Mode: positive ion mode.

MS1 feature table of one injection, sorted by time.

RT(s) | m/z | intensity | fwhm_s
636 | 808.867 | 3.8e4 | 1
636 | 900.566 | 3.8e4 | 1
636 | 305.158 | 3.6e4 | 2
636 | 723.496 | 3.1e4 | 2
636 | 741.539 | 2.6e4 | 2
636 | 802.523 | 2.4e4 | 2
636 | 393.210 | 1.9e4 | 1
636 | 524.273 | 1.8e4 | 1
636 | 742.535 | 3.8e4 | 2
636 | 728.525 | 3.8e4 | 2
636 | 830.564 | 3.7e4 | 3
636 | 858.592 | 2.4e4 | 2
636 | 818.597 | 2.4e4 | 2
636 | 825.539 | 2.1e4 | 2
636 | 816.578 | 2.1e4 | 2
636 | 896.541 | 1.5e4 | 2
636 | 874.545 | 1.4e4 | 2
636 | 437.235 | 1.4e4 | 2
636 | 800.526 | 1.2e4 | 2
636 | 721.475 | 1.1e4 | 2
636 | 854.562 | 1.0e4 | 2
636 | 810.886 | 8.2e3 | 1
636 | 866.514 | 6.8e3 | 2
636 | 771.505 | 5.9e3 | 2
636 | 232.927 | 4.0e4 | 2
636 | 474.833 | 3.6e4 | 1
636 | 198.938 | 3.6e4 | 2
636 | 779.561 | 3.6e4 | 1
636 | 502.294 | 3.4e4 | 2
636 | 321.207 | 3.2e4 | 2
636 | 860.619 | 3.0e4 | 2
636 | 870.540 | 2.6e4 | 2
636 | 738.531 | 1.9e4 | 2
636 | 751.056 | 1.8e4 | 2
636 | 328.896 | 1.5e4 | 1
636 | 764.551 | 1.5e4 | 2
636 | 792.058 | 1.5e4 | 1
636 | 378.274 | 1.4e4 | 2
636 | 764.063 | 1.4e4 | 1
636 | 218.911 | 1.2e4 | 1
636 | 856.571 | 1.2e4 | 2
636 | 362.887 | 1.2e4 | 1
636 | 453.786 | 1.0e4 | 1
636 | 820.613 | 9.2e3 | 2
636 | 417.798 | 9.1e3 | 2
636 | 383.788 | 9.0e3 | 3
636 | 544.341 | 7.6e3 | 2
636 | 868.521 | 7.3e3 | 2
636 | 464.748 | 3.8e4 | 2
636 | 603.532 | 3.6e4 | 3
636 | 385.752 | 3.5e4 | 2
636 | 425.782 | 3.3e4 | 2
636 | 392.782 | 3.1e4 | 2
636 | 503.242 | 3.0e4 | 2
636 | 689.557 | 3.0e4 | 2
636 | 404.787 | 2.9e4 | 2
636 | 763.608 | 2.8e4 | 2
636 | 548.405 | 2.6e4 | 2
636 | 830.551 | 2.5e4 | 2
636 | 700.525 | 2.5e4 | 2
636 | 273.914 | 2.4e4 | 2
636 | 577.516 | 2.4e4 | 3
636 | 361.271 | 2.3e4 | 2
636 | 405.790 | 2.2e4 | 2
636 | 797.628 | 2.1e4 | 3
636 | 385.280 | 1.9e4 | 2
636 | 364.257 | 1.9e4 | 2
636 | 336.219 | 1.8e4 | 2
636 | 721.582 | 1.8e4 | 1
636 | 777.557 | 1.8e4 | 2
636 | 611.536 | 1.8e4 | 2
636 | 716.519 | 1.6e4 | 2
636 | 476.312 | 1.6e4 | 3
636 | 575.502 | 1.6e4 | 2
636 | 410.762 | 1.5e4 | 2
636 | 331.843 | 1.4e4 | 2
636 | 702.542 | 1.4e4 | 1
636 | 771.618 | 1.4e4 | 2
636 | 339.218 | 1.3e4 | 2
636 | 701.540 | 1.3e4 | 2
636 | 601.517 | 1.2e4 | 2
636 | 475.216 | 1.1e4 | 2
636 | 438.792 | 1.1e4 | 2
636 | 423.768 | 1.1e4 | 2
636 | 490.809 | 1.0e4 | 2
636 | 451.741 | 9.2e3 | 2
636 | 653.553 | 9.2e3 | 2
636 | 789.054 | 9.1e3 | 2
636 | 477.223 | 8.8e3 | 2
636 | 343.789 | 8.8e3 | 3
636 | 346.259 | 8.7e3 | 2
636 | 234.883 | 8.0e3 | 2
636 | 159.945 | 7.9e3 | 1
636 | 651.537 | 6.9e3 | 2
636 | 528.305 | 6.6e3 | 1
636 | 496.341 | 6.6e3 | 1
636 | 450.738 | 6.6e3 | 2
636 | 489.767 | 6.0e3 | 3
636 | 284.920 | 5.2e3 | 3
636 | 312.918 | 5.2e3 | 3
636 | 438.233 | 5.1e3 | 1
637 | 230.889 | 3.7e4 | 27
637 | 247.891 | 3.3e4 | 3
637 | 100.956 | 2.2e4 | 3
637 | 407.762 | 2.1e4 | 2
637 | 477.761 | 1.8e4 | 3
637 | 381.737 | 1.7e4 | 3
637 | 299.889 | 1.5e4 | 3
637 | 242.910 | 1.4e4 | 3
637 | 337.200 | 1.3e4 | 3
637 | 605.547 | 1.1e4 | 3
637 | 408.259 | 9.0e3 | 2
637 | 384.278 | 7.9e3 | 2
637 | 382.244 | 7.8e3 | 3
637 | 270.625 | 7.4e3 | 2
637 | 481.227 | 7.1e3 | 3
637 | 370.749 | 6.1e3 | 1
637 | 271.916 | 3.8e4 | 32
637 | 408.767 | 1.4e4 | 3
637 | 167.987 | 1.1e4 | 1
637 | 394.746 | 9.8e3 | 3
637 | 248.900 | 9.0e3 | 3
637 | 415.740 | 6.8e3 | 2
637 | 124.955 | 2.1e4 | 4
637 | 379.250 | 8.9e3 | 1
637 | 173.928 | 7.2e3 | 10
638 | 165.986 | 3.8e4 | 3
638 | 90.506 | 2.8e4 | 6
638 | 163.989 | 1.9e4 | 3
638 | 99.511 | 1.1e4 | 5
638 | 303.882 | 1.1e4 | 8
638 | 174.954 | 2.5e4 | 3
638 | 369.349 | 2.0e4 | 4
638 | 115.961 | 1.8e4 | 6
638 | 133.927 | 1.4e4 | 3
638 | 91.505 | 1.3e4 | 4
638 | 165.113 | 1.1e4 | 5
638 | 261.888 | 7.1e3 | 3
638 | 254.915 | 7.0e3 | 3
638 | 131.929 | 3.1e4 | 3
638 | 225.911 | 3.0e4 | 3
638 | 241.884 | 2.7e4 | 3
638 | 125.082 | 1.4e4 | 6
638 | 126.969 | 1.3e4 | 2
638 | 186.955 | 1.2e4 | 7
638 | 163.097 | 1.1e4 | 5
638 | 197.915 | 1.1e4 | 3
638 | 238.943 | 1.0e4 | 3
638 | 156.984 | 8.1e3 | 3
638 | 237.862 | 7.8e3 | 2
638 | 117.957 | 7.1e3 | 5
638 | 201.974 | 5.9e3 | 3
638 | 266.935 | 5.7e3 | 3
639 | 184.002 | 2.1e4 | 9
639 | 278.891 | 1.4e4 | 5
639 | 156.040 | 8.1e3 | 10
639 | 108.960 | 7.6e3 | 6
639 | 101.950 | 6.6e3 | 8
639 | 280.887 | 5.6e3 | 3
639 | 247.167 | 2.0e4 | 4
639 | 149.081 | 7.2e3 | 6
639 | 81.520 | 3.2e4 | 8
639 | 61.008 | 1.1e4 | 8
639 | 127.965 | 8.5e3 | 4
640 | 169.977 | 3.4e4 | 26
640 | 111.982 | 2.0e4 | 18
640 | 149.956 | 9.1e3 | 7
640 | 247.894 | 2.4e4 | 3
640 | 118.064 | 1.5e4 | 11
640 | 68.993 | 1.1e4 | 19
640 | 82.014 | 8.4e3 | 15
640 | 89.507 | 3.7e4 | 22
640 | 392.814 | 1.4e4 | 7
640 | 189.960 | 5.9e3 | 4
641 | 219.896 | 3.5e4 | 9
641 | 129.952 | 7.7e3 | 41
641 | 73.531 | 5.8e3 | 10
641 | 123.039 | 1.7e4 | 16
641 | 176.970 | 9.0e3 | 18
641 | 112.956 | 3.0e4 | 13
641 | 275.888 | 1.9e4 | 8
642 | 248.897 | 7.8e3 | 2
642 | 237.907 | 7.3e3 | 7
642 | 273.951 | 6.1e3 | 4
642 | 260.922 | 2.3e4 | 7
642 | 297.872 | 1.0e4 | 12
642 | 347.817 | 8.9e3 | 19
642 | 231.907 | 7.2e3 | 2
642 | 56.966 | 5.6e3 | 12
642 | 260.925 | 2.4e4 | 3
642 | 89.940 | 5.8e3 | 14
643 | 208.942 | 3.4e4 | 14
643 | 167.012 | 2.4e4 | 17
643 | 148.975 | 8.0e3 | 15
643 | 273.955 | 6.5e3 | 3
643 | 244.946 | 6.3e3 | 10
643 | 236.939 | 1.2e4 | 13
644 | 171.992 | 1.8e4 | 19
644 | 218.151 | 5.3e3 | 4
645 | 218.148 | 5.3e3 | 7
